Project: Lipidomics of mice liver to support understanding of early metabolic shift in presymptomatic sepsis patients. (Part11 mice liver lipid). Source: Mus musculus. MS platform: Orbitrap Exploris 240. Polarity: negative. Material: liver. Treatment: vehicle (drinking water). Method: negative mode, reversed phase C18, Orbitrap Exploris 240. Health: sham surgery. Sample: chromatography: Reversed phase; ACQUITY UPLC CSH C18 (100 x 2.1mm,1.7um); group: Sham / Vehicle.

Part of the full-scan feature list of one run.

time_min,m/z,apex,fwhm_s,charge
4.37,903.979,4.0e5,7,1
4.37,919.166,3.1e5,7,1
4.37,889.025,2.6e5,6,1
4.37,955.097,2.3e5,6,1
4.37,918.091,1.8e5,7,1
4.37,787.147,1.7e5,5,-
4.37,462.117,1.7e5,6,-
4.38,877.116,9.4e5,7,1
4.38,905.978,6.1e5,7,1
4.38,507.121,2.3e5,6,1
4.38,860.065,2.2e5,8,1
4.38,788.146,1.8e5,5,-
4.38,883.035,1.5e5,6,-
4.39,789.144,1.3e6,7,1
4.39,850.037,3.7e5,8,1
4.39,717.105,3.0e5,8,1
4.39,821.065,2.7e5,7,1
4.39,886.020,1.8e5,7,1
4.39,235.926,1.8e5,11,-
4.39,857.129,1.6e5,5,1
4.39,928.984,1.4e5,5,-
4.41,719.149,4.3e5,6,1
4.41,203.087,4.2e5,9,-
4.41,797.126,3.8e5,9,-
4.41,653.088,3.0e5,5,-
4.41,654.089,2.4e5,6,1
4.41,203.074,2.3e5,7,-
4.41,1338.267,2.1e5,3,1
4.41,676.097,1.9e5,8,-
4.41,201.071,1.6e5,10,-
4.42,683.135,5.6e5,5,1
4.42,875.144,5.0e5,5,1
4.42,297.047,4.4e5,5,1
4.42,818.066,4.2e5,9,-
4.42,769.502,3.7e5,4,1
4.42,373.045,2.3e5,4,-
4.42,502.859,2.1e5,28,-
4.42,299.026,1.7e5,5,-
4.42,445.084,1.5e5,5,-
4.43,593.122,1.4e6,5,1
